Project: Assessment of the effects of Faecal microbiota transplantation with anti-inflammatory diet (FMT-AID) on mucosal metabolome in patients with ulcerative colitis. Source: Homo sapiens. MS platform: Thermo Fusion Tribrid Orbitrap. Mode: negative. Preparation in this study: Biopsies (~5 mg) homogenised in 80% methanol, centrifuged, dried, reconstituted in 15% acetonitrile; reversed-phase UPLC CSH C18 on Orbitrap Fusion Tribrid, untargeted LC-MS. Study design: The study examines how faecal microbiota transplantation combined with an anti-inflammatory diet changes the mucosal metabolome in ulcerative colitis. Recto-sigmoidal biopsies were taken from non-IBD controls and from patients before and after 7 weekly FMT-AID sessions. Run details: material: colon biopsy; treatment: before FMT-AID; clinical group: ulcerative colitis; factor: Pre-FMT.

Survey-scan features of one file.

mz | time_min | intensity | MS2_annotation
477.1463 | 0.79 | 3.5e5 |
423.0913 | 0.79 | 2.9e5 |
203.0674 | 0.79 | 2.7e5 |
160.8420 | 0.79 | 2.3e5 |
162.8390 | 0.79 | 2.3e5 |
198.8084 | 0.79 | 1.8e5 |
260.0890 | 0.79 | 1.7e5 |
136.0331 | 0.79 | 1.5e5 |
196.8115 | 0.79 | 1.4e5 |
533.1364 | 0.79 | 1.3e5 |
459.0450 | 0.79 | 1.1e5 |
551.1470 | 0.79 | 1.1e5 |
96.9695 | 0.82 | 4.7e6 | H2O4P-
308.0989 | 0.82 | 1.4e6 | C11H18NO9-
368.0594 | 0.82 | 5.5e5 |
233.0069 | 0.82 | 2.1e5 |
318.0597 | 0.82 | 1.4e5 |
209.0667 | 0.82 | 1.4e5 |
201.0349 | 0.82 | 1.1e5 |
539.1387 | 0.85 | 3.0e6 |
171.0429 | 0.85 | 2.3e6 |
425.0809 | 0.85 | 1.9e6 |
181.0718 | 0.85 | 1.1e6 |
274.1047 | 0.85 | 8.2e5 | C10H16N3O6-
549.1675 | 0.85 | 6.1e5 |
523.0578 | 0.85 | 6.1e5 |
372.0815 | 0.85 | 3.1e5 |
105.0192 | 0.85 | 2.9e5 |
132.0124 | 0.85 | 1.1e5 |
601.1391 | 0.88 | 1.9e6 |
699.1162 | 0.88 | 4.4e5 |
142.9750 | 0.88 | 3.9e5 |
241.8163 | 0.88 | 1.4e5 |
243.8134 | 0.88 | 1.3e5 |
258.0752 | 0.88 | 1.0e5 |
132.9462 | 0.91 | 2.0e6 |
191.0198 | 0.91 | 8.0e5 | C6H7O7-
406.0757 | 0.91 | 4.5e5 |
209.0303 | 0.91 | 3.9e5 | C6H9O8-
307.0074 | 0.91 | 2.2e5 |
115.9206 | 0.91 | 1.5e5 |
333.0594 | 0.91 | 1.2e5 |
344.0756 | 0.91 | 1.2e5 |
96.9695 | 0.94 | 5.4e6 | H2O4P-
194.9466 | 0.94 | 4.2e6 |
176.9359 | 0.94 | 1.6e6 |
292.9236 | 0.94 | 1.0e6 |
134.9432 | 0.94 | 6.9e5 |
259.0226 | 0.94 | 6.7e5 |
78.9589 | 0.94 | 6.6e5 |
178.9516 | 0.94 | 4.4e5 |
196.8949 | 0.94 | 3.6e5 |
300.0492 | 0.94 | 2.6e5 |
288.9968 | 0.94 | 2.6e5 | C6H10O11P-
216.9285 | 0.94 | 2.6e5 |
356.9995 | 0.94 | 2.6e5 | C6H15O13P2-
314.9055 | 0.94 | 2.4e5 |
135.8946 | 0.94 | 2.3e5 |
100.9335 | 0.94 | 1.4e5 |
144.9234 | 0.94 | 1.3e5 |
412.8825 | 0.94 | 1.3e5 |
276.9287 | 0.94 | 1.1e5 |
398.0260 | 0.94 | 1.0e5 |
160.9410 | 0.94 | 9.8e4 |
134.8945 | 0.97 | 2.1e6 |
136.8915 | 0.97 | 6.4e5 |
153.8685 | 0.97 | 3.0e5 |
155.8655 | 0.97 | 2.0e5 |
132.9002 | 0.97 | 1.1e5 |
230.9912 | 0.99 | 4.4e5 | C4H8O9P-
259.8083 | 0.99 | 2.0e5 |
257.8113 | 0.99 | 2.0e5 |
252.9732 | 0.99 | 1.9e5 |
110.9851 | 0.99 | 1.8e5 |
701.1922 | 0.99 | 1.6e5 |
241.0120 | 0.99 | 1.3e5 |
763.1927 | 0.99 | 9.7e4 |
133.0141 | 1.02 | 1.0e7 |
80.9747 | 1.02 | 2.1e6 |
115.0036 | 1.02 | 6.1e5 |
257.8792 | 1.02 | 1.7e5 |
259.8763 | 1.02 | 1.3e5 |
89.0243 | 1.05 | 5.6e6 |
275.0887 | 1.05 | 2.6e6 | C10H15N2O7-
167.0210 | 1.05 | 2.0e6 |
322.0448 | 1.05 | 7.2e5 |
373.0655 | 1.05 | 3.9e5 | C10H18N2O11P-
146.0458 | 1.05 | 3.6e5 |
171.0078 | 1.05 | 3.6e5 | C5H4ClN4O-
183.0160 | 1.05 | 3.2e5 | C5H3N4O4-
152.0353 | 1.05 | 2.9e5 |
264.9982 | 1.05 | 2.5e5 |
346.0560 | 1.05 | 2.2e5 |
301.0428 | 1.05 | 1.9e5 |
217.0831 | 1.05 | 1.8e5 |
420.0218 | 1.05 | 1.6e5 |
278.1247 | 1.05 | 1.3e5 |
243.0624 | 1.05 | 1.2e5 |
332.1102 | 1.05 | 1.1e5 |
314.1014 | 1.05 | 1.1e5 |
